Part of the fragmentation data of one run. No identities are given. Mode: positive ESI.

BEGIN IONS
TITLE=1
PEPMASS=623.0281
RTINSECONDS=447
623.0273 89
558.0170 42
540.9993 8
540.0048 100
477.9886 46
475.9924 29
457.9795 10
455.9844 22
415.9670 18
413.9779 24
393.9693 29
373.9643 7
351.9568 14
333.9499 8
331.9524 14
291.9301 8
184.0777 7
125.9914 7
END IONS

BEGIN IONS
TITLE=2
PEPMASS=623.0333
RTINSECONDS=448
623.0287 87
559.0290 6
558.0208 40
541.0104 14
540.0027 100
477.9899 40
475.9956 21
455.9848 21
415.9693 16
413.9688 15
393.9677 20
373.9618 7
353.9592 7
351.9492 8
333.9513 6
331.9508 14
289.9413 12
287.9462 7
END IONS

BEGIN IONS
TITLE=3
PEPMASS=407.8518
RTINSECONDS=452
349.0511 2
345.2513 2
265.2692 12
264.2682 41
250.1801 3
250.1493 3
185.0744 5
184.0744 100
184.0363 8
178.1234 3
163.0230 3
135.0050 7
125.0068 4
114.1342 2
END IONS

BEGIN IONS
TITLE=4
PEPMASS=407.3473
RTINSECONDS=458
265.2681 7
264.2672 40
264.2103 4
251.1826 2
250.1782 6
245.2218 2
198.2026 2
192.1299 3
186.0773 3
185.0793 11
184.0749 100
184.0117 3
164.1022 3
135.0074 6
134.9856 3
125.0034 3
END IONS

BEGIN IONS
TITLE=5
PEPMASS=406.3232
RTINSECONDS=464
360.3235 4
265.2715 11
265.2488 5
264.2689 40
262.2264 4
185.0790 12
184.0748 100
184.0293 10
135.0073 6
125.0021 11
107.0658 4
END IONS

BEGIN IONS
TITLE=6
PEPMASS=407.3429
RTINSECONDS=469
265.2701 11
264.2689 37
262.2477 3
186.0842 3
185.0725 3
184.0728 100
135.0056 9
125.0028 3
END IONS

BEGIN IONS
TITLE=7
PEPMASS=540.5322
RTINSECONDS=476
540.5277 57
313.2818 3
312.2923 16
312.2608 3
311.2945 67
311.2349 8
285.2955 9
284.2895 37
283.2634 34
283.2004 3
274.2744 13
274.2397 4
258.2702 6
257.2585 18
256.2632 100
212.2336 4
200.9593 7
102.0917 5
END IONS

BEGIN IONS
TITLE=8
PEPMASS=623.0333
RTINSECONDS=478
623.0316 82
559.0155 8
558.0165 42
541.0080 20
540.0029 100
477.9865 43
475.9942 19
457.9823 8
455.9894 29
415.9716 17
413.9666 23
393.9639 30
373.9583 8
353.9564 8
351.9587 13
331.9579 23
309.9488 12
287.9497 10
END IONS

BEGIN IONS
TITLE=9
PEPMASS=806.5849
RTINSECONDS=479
751.5162 14
750.5759 12
749.5007 5
748.5502 2
628.5195 4
627.5388 19
626.5814 15
626.5177 9
626.4547 3
625.5164 7
625.4775 6
605.5460 11
604.5308 3
603.5351 7
185.0695 5
184.0739 100
164.9948 3
146.9835 60
END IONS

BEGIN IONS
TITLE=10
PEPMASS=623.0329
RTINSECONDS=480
623.0282 80
558.0154 25
541.0079 9
540.0056 100
539.8884 7
477.9930 34
477.9160 8
475.9930 32
455.9886 23
416.9686 7
415.9620 10
413.9760 17
393.9654 33
353.9536 6
349.9682 6
331.9540 15
289.9405 10
247.9366 6
END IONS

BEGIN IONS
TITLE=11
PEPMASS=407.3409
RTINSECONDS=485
405.2265 4
266.2857 3
265.2703 9
264.2657 28
262.2530 3
244.9079 2
185.0802 10
184.0750 100
135.0044 8
124.9957 4
109.1073 2
END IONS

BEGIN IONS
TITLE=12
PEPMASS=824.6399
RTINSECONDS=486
810.6012 3
776.5802 2
762.5746 2
652.6097 3
641.5347 3
639.6042 2
638.5894 3
627.5374 3
222.0134 11
185.0777 5
184.0740 100
146.9837 10
END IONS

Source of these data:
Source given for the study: animalia
Instrument: maXis
Preparation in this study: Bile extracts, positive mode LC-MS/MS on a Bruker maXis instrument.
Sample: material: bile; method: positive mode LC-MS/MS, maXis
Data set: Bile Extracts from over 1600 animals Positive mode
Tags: Bile Acids, Animals, Bile Salts
